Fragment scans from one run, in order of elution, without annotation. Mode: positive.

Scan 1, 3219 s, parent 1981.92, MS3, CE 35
strong (>30%): 1958.059 1971.927 1972.889 1976.783 1979.337
medium (5-30%): 1699.839 1745.947 1762.867 1811.747 1829.383 1867.947 1922.026 1926.069 1946.948 1947.694 1948.958 1953.408 1962.035 1963.539 1966.131 1969.068 1970.199

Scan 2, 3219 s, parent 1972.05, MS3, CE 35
strong (>30%): 1819.848 1886.827 1907.208 1931.406 1949.333 1970.052
medium (5-30%): 1857.711 1883.463 1916.740 1938.954 1939.653 1940.500 1942.271 1943.151 1947.847 1952.806 1959.803 1961.222 1963.904 1967.181 1969.314
weak (<5%): 1686.805

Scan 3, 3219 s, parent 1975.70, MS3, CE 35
strong (>30%): 1865.580 1941.372 1944.705 1949.303 1962.147 1964.534
medium (5-30%): 1851.680 1879.502 1888.575 1926.970 1951.094 1953.351 1957.248 1963.372 1966.894 1968.279 1971.615
weak (<5%): 1946.410 1961.365

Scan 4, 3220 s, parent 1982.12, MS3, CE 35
strong (>30%): 1856.738 1881.787
medium (5-30%): 1914.208 1943.759 1945.525 1958.828 1963.516 1965.208 1973.143 1976.146
weak (<5%): 1932.540 1938.318

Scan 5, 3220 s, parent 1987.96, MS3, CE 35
strong (>30%): 1942.746 1946.223 1946.922 1964.248
medium (5-30%): 1776.813 1881.515 1888.916 1894.986 1903.270 1906.354 1909.278 1915.593 1922.339 1926.051 1943.905 1944.657 1953.104 1954.839 1970.279 1971.416 1975.212 1981.577

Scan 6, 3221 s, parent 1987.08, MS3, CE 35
strong (>30%): 1975.723 1976.804
medium (5-30%): 1847.568 1869.870 1891.346 1893.252 1903.066 1925.790 1934.947 1940.073 1953.864 1959.644 1961.981 1967.508 1985.080
weak (<5%): 1928.186 1956.235 1970.016

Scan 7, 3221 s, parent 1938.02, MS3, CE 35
strong (>30%): 1807.677 1816.803 1844.190 1878.693 1928.653
medium (5-30%): 1812.793 1852.492 1858.152 1882.419 1910.654 1915.013 1935.540
weak (<5%): 1859.192 1929.688

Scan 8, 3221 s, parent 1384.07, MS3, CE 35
strong (>30%): 1272.308

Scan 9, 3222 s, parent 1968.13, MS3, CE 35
strong (>30%): 1798.965 1829.162 1893.908 1921.739 1928.204
medium (5-30%): 1860.017 1880.808 1891.667 1898.380 1912.890 1915.290 1916.370 1918.325 1919.803 1920.422 1925.241 1927.314 1941.198 1943.464 1944.265 1963.128 1965.606

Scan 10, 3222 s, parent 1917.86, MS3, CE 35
strong (>30%): 1841.527 1887.085 1900.534 1905.652 1915.346
medium (5-30%): 1757.105 1790.719 1804.788 1810.295 1844.149 1862.156 1866.519 1867.247 1878.123 1882.315 1891.478 1892.651 1893.349 1898.759 1904.460 1912.516 1913.881

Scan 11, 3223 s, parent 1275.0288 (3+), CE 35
strong (>30%): 1940.501 1951.241 1964.357 1977.720 1995.112
medium (5-30%): 1814.558 1832.155 1909.806 1932.257 1938.401 1949.185 1954.432 1957.693 1965.162 1967.034 1970.281 1976.305 1984.341 1986.245 1987.463 1991.106 1993.773

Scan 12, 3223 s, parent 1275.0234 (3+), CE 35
strong (>30%): 1856.345 1921.391 1956.766 1963.375 1975.331 1981.422 1982.811 1985.508 1988.872
medium (5-30%): 880.521 1203.876 1257.223 1871.756 1891.446 1947.499 1957.491 1969.290 1970.524 1973.595 1987.813 1989.705 1997.374

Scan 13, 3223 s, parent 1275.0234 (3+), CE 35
strong (>30%): 1847.083 1885.307 1944.296 1949.259 1952.413 1953.289 1967.849 1979.064 1981.424 1982.878 1987.014 1990.559
medium (5-30%): 1057.542 1225.554 1384.420 1856.851 1933.278 1935.112 1937.429 1983.788 1992.320 1998.715

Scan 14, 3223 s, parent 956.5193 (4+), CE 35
strong (>30%): 1909.791 1985.358 1998.489
medium (5-30%): 918.938 1853.805 1893.308 1901.677 1919.265 1931.998 1945.437 1950.570 1951.307 1958.452 1966.781 1970.671 1971.531 1975.747 1981.177 1982.941 1991.172 1992.736 1993.655

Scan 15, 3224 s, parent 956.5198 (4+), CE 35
strong (>30%): 1910.169 1911.137 1972.364
medium (5-30%): 1869.756 1921.289 1953.867 1956.356 1976.330 1977.517 1991.047 1991.755 1995.901 1997.577
weak (<5%): 1897.199 1969.308

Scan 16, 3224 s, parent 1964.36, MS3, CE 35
strong (>30%): 1934.879 1954.510
medium (5-30%): 1798.498 1860.709 1864.608 1874.434 1884.331 1890.656 1926.985 1941.608 1944.071 1945.911 1959.728 1961.175
weak (<5%): 1947.252

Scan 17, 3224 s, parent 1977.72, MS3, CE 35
strong (>30%): 1860.181 1868.995 1874.603 1908.391 1923.976 1932.193 1969.345 1976.180
medium (5-30%): 1816.769 1852.035 1876.468 1885.602 1899.066 1900.550 1936.134 1936.812 1953.861 1961.580 1966.143 1970.094 1973.156 1974.467

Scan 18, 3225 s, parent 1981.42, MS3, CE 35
strong (>30%): 1943.414 1979.769
medium (5-30%): 1786.442 1902.422 1923.630 1931.577 1945.824 1947.502 1958.669 1959.889 1968.980 1971.705 1974.295 1976.166
weak (<5%): 1951.065 1978.774

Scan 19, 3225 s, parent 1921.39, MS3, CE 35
strong (>30%): 1810.237 1853.316 1881.073 1884.422 1896.644 1898.105 1904.292 1916.907
medium (5-30%): 1757.532 1788.958 1844.075 1844.865 1864.054 1882.455 1885.681 1889.866 1891.547 1895.665 1900.160 1901.805 1910.696 1915.402

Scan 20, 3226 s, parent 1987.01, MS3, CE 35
strong (>30%): 1958.159 1968.021 1980.788 1984.524
medium (5-30%): 1813.107 1855.315 1856.059 1909.594 1913.662 1919.630 1921.500 1938.954 1943.886 1965.926 1976.212 1983.494
weak (<5%): 1882.791 1932.176

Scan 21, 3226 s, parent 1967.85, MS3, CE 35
strong (>30%): 1862.144 1876.985 1916.272 1918.735 1928.647 1932.932 1939.059 1939.667 1952.252
medium (5-30%): 1753.332 1866.196 1867.233 1868.526 1874.551 1893.568 1906.192 1909.594 1931.777 1944.892 1945.936 1954.469 1960.805

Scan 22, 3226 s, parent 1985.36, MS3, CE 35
strong (>30%): 1935.325 1982.054
medium (5-30%): 1742.275 1859.340 1892.617 1900.245 1903.481 1914.305 1917.182 1918.401 1930.466 1933.782 1941.009 1949.498 1976.315
weak (<5%): 1966.801

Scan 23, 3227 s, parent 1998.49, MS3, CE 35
strong (>30%): 1986.969 1996.380
medium (5-30%): 1782.763 1865.568 1899.045 1907.622 1923.799 1929.569 1938.337 1942.017 1947.230 1948.802 1956.040 1970.003 1976.355 1981.580 1982.327 1991.889
weak (<5%): 1910.098 1940.181 1993.111

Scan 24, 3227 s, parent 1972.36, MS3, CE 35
strong (>30%): 1838.781 1908.108 1964.751
medium (5-30%): 1774.185 1843.671 1860.046 1863.816 1870.033 1883.342 1894.280 1896.500 1911.339 1923.949 1925.352 1926.206 1936.147 1943.131 1949.323 1957.111
weak (<5%): 1819.095 1872.069 1955.636

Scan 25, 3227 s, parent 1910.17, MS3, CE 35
strong (>30%): 1822.533 1830.902 1876.219 1880.839 1886.620 1887.329 1895.772 1897.786 1900.139 1906.125
medium (5-30%): 1638.323 1686.431 1703.934 1756.284 1792.980 1808.740 1830.263 1845.802 1849.404 1868.943 1878.917 1907.658

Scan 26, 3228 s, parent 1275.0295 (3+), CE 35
strong (>30%): 1383.873 1965.583 1972.743 1975.588 1981.125 1994.453
medium (5-30%): 1057.512 1675.052 1774.157 1854.090 1883.431 1916.823 1925.851 1932.497 1946.640 1958.628 1960.749 1963.124 1973.808 1979.680 1982.799 1992.607

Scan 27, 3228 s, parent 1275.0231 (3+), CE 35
strong (>30%): 1909.709 1986.726 1988.020 1993.729 1995.684
medium (5-30%): 1802.328 1850.159 1866.980 1873.989 1910.586 1916.195 1917.120 1927.430 1945.351 1947.686 1949.182 1972.198 1973.577 1975.662 1984.355 1996.456 1997.444

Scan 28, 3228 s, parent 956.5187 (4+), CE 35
strong (>30%): 1898.320 1951.052 1963.562 1977.918 1991.467
medium (5-30%): 919.247 1899.788 1903.003 1911.742 1926.798 1936.405 1946.633 1969.666 1980.482 1985.743 1989.970 1992.700 1993.322
weak (<5%): 1225.360 1929.023 1929.791 1966.663

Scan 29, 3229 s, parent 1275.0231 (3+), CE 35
strong (>30%): 1899.349 1934.651 1945.099 1994.656
medium (5-30%): 1057.610 1383.946 1666.282 1734.781 1735.778 1876.804 1907.316 1913.798 1940.748 1952.809 1953.959 1967.224 1968.845 1977.798 1985.994 1990.818 1997.218 1997.966

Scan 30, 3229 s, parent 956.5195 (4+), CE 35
strong (>30%): 1930.130 1957.505 1978.683 1981.624 1985.572
medium (5-30%): 1950.453 1952.740 1954.684 1975.968 1984.528 1998.194 1999.406
weak (<5%): 1850.758 1968.887 1989.378

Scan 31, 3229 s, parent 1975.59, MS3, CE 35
strong (>30%): 1895.243 1896.562 1940.201 1941.293 1945.323 1961.832 1963.685 1967.091
medium (5-30%): 1772.878 1876.571 1893.243 1905.413 1916.021 1918.584 1928.061 1935.195 1938.967 1955.832 1958.805 1960.344 1971.349 1973.222

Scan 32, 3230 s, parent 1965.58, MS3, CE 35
strong (>30%): 1936.839
medium (5-30%): 1884.284 1886.876 1920.066 1940.750 1957.891
weak (<5%): 1933.176

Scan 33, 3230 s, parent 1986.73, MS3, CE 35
strong (>30%): 1728.351 1953.983 1973.268 1976.997 1978.272 1979.062 1980.783 1983.845
medium (5-30%): 1835.204 1842.765 1845.408 1882.953 1934.296 1937.174 1955.381 1961.684 1966.823 1970.242 1970.965 1974.471 1975.904
weak (<5%): 1877.331

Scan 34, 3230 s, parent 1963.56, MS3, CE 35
strong (>30%): 1906.364 1958.771
medium (5-30%): 1820.669 1825.689 1854.659 1879.346 1892.160 1910.851 1915.661 1919.585 1926.470 1930.694 1932.356 1944.152 1944.925 1953.081 1956.205 1957.777 1961.289
weak (<5%): 1918.270

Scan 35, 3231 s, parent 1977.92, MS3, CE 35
strong (>30%): 1907.828 1925.099 1938.742
medium (5-30%): 1884.977 1891.407 1909.117 1916.750 1919.337 1927.424 1948.916 1952.788 1953.848 1955.602 1956.664 1966.885 1967.749
weak (<5%): 1871.814 1910.743 1913.816

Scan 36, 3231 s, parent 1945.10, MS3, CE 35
strong (>30%): 1933.877
medium (5-30%): 1825.894 1908.070 1926.840
weak (<5%): 1887.421 1914.364

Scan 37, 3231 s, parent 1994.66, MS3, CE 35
strong (>30%): 1920.534 1976.170 1981.059
medium (5-30%): 1781.750 1867.656 1895.624 1911.809 1923.725 1950.392 1959.247 1964.609 1966.455 1972.678 1977.682 1979.347 1985.504 1988.243 1989.674 1992.622
weak (<5%): 1940.943 1944.117 1974.492

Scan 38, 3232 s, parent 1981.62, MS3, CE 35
strong (>30%): 1915.454 1964.391
medium (5-30%): 1856.727 1872.544 1897.497 1901.028 1934.615 1937.825 1944.711 1953.948 1958.618 1965.260 1967.826
weak (<5%): 1803.197 1869.740 1902.532 1907.793 1972.131

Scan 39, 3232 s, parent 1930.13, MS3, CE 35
strong (>30%): 1791.516 1864.705 1920.763
medium (5-30%): 1031.090 1751.575 1790.619 1823.878 1830.192 1832.213 1841.771 1861.244 1870.136 1872.804 1873.819 1881.966 1884.090 1884.864 1887.706 1893.145 1894.237 1900.070 1914.306

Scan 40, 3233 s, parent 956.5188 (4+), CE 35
strong (>30%): 868.162 919.332 922.966 1032.618 1057.572 1910.600 1973.334 1980.828 1986.159
medium (5-30%): 889.981 908.545 970.708 1058.571 1383.868 1734.738 1818.892 1897.113 1933.869 1942.114 1949.334 1970.298 1995.696

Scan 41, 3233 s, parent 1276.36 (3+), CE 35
strong (>30%): 1057.567 1384.138 1384.839
medium (5-30%): 868.226 1032.633 1033.712 1058.614 1186.893 1225.693 1375.275 1611.349 1666.283 1675.218 1675.987 1734.791 1735.885 1975.305 1984.300 1985.084 1986.347 1996.395 1998.041

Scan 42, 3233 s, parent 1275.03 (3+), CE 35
strong (>30%): 1919.318 1997.511
medium (5-30%): 1962.675 1963.999 1994.005 1995.858
weak (<5%): 1891.671 1931.815 1994.743

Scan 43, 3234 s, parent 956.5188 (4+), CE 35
strong (>30%): 868.204 919.407 923.061 1057.568 1963.566
medium (5-30%): 583.458 908.555 915.233 970.880 1032.661 1033.538 1058.476 1117.012 1282.715 1384.083 1734.894 1735.868 1889.387 1910.807 1957.668 1970.526 1980.809

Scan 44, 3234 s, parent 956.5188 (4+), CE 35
strong (>30%): 1969.957 1977.350 1979.047 1987.983
medium (5-30%): 1860.171 1894.154 1898.983 1903.734 1905.338 1929.620 1931.496 1935.290 1946.040 1960.891 1969.087 1979.913 1980.521 1982.347 1992.520 1993.686 1995.294 1999.673

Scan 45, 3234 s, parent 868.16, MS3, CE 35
strong (>30%): 615.236 737.221
medium (5-30%): 340.437 453.116 507.089 566.655 609.258 617.545 653.436 728.703 729.696 737.901 751.682 767.715 772.638 811.589 829.885 830.521 843.451 847.027 847.716 853.350

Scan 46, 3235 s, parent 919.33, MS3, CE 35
strong (>30%): 867.803
medium (5-30%): 404.217 891.249

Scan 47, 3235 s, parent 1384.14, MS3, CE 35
strong (>30%): 576.668 672.142 873.163 1062.879 1068.500 1071.322 1121.638 1130.044 1179.977
medium (5-30%): 1015.502

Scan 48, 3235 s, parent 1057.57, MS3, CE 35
strong (>30%): 583.491 908.658
medium (5-30%): 436.507 453.054 455.392 473.411 539.956 550.339 555.689 565.650 582.887 603.428 667.319 680.561 780.320 809.270 872.896 880.487 891.618 960.875
weak (<5%): 791.488 942.711

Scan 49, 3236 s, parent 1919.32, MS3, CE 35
strong (>30%): 1859.537 1878.896 1881.323 1889.172 1914.350
medium (5-30%): 1151.028 1760.229 1772.008 1809.070 1811.190 1833.551 1839.070 1841.809 1847.249 1854.687 1884.834 1892.760 1907.339 1910.947 1913.661
weak (<5%): 1903.320 1911.784

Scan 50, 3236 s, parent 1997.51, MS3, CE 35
strong (>30%): 1954.768 1986.999 1989.985
medium (5-30%): 1910.439 1915.987 1926.193 1940.742 1952.449 1961.780 1964.409 1967.475 1969.185 1970.126 1979.316 1989.383 1991.289 1994.350
weak (<5%): 1851.423 1908.641

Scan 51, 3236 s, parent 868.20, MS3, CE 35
strong (>30%): 736.954
medium (5-30%): 340.215 365.036 453.548 507.382 609.288 615.679 772.451 785.874 802.738 818.266 830.431 843.398 846.372 847.464
weak (<5%): 628.323 636.327 820.256

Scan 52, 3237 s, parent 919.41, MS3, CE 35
strong (>30%): 519.596 583.261 743.708 867.926 897.722

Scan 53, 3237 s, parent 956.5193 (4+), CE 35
strong (>30%): 867.948 868.564 919.393 922.957 1057.516 1967.986 1994.019
medium (5-30%): 908.652 915.066 970.497 1032.584 1045.279 1058.603 1383.667 1734.722 1912.265 1937.293 1943.986 1957.771 1961.469 1973.111 1987.924

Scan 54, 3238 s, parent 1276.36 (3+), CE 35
strong (>30%): 1057.595 1058.662 1384.092 1384.775 1735.776 1924.449 1996.338
medium (5-30%): 1032.612 1033.702 1156.588 1225.686 1334.522 1675.183 1734.823 1922.581 1931.598 1959.410 1979.147 1983.464 1986.884 1994.140 1997.848

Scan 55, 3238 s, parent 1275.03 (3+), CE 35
strong (>30%): 1830.018 1958.917 1992.253 1998.086
medium (5-30%): 1847.974 1874.746 1879.036 1879.992 1914.042 1928.702 1955.881 1964.098 1969.193 1969.990 1972.169 1975.081 1976.635 1978.697 1980.844 1986.022 1989.410 1995.815

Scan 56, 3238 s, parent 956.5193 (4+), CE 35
strong (>30%): 868.221 919.479 923.094 1971.001
medium (5-30%): 583.415 869.068 889.954 908.482 915.093 920.796 970.998 1032.629 1033.628 1045.302 1057.538 1058.604 1383.854 1614.994 1734.846 1893.790 1986.372 1999.836

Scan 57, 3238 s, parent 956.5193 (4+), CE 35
strong (>30%): 1895.827 1928.743 1945.701 1982.616
medium (5-30%): 1829.630 1850.321 1906.060 1939.312 1941.584 1942.252 1949.519 1952.545 1964.519 1966.354 1974.654 1986.129 1988.015 1992.677 1996.038 1997.154
weak (<5%): 1836.946 1926.542

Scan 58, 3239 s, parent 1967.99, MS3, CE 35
strong (>30%): 1954.300 1965.485
medium (5-30%): 1861.742 1876.865 1886.271 1914.036 1931.766 1936.827 1956.135 1961.805 1964.704

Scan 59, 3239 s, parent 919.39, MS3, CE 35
strong (>30%): 630.253 664.734 908.713

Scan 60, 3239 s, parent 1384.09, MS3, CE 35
strong (>30%): 527.969 750.814 822.459 1077.501 1165.589 1282.237

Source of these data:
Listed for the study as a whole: food metagenome, blank sample
MS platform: LTQ-FT (Thermo Fisher Scientific)
Sample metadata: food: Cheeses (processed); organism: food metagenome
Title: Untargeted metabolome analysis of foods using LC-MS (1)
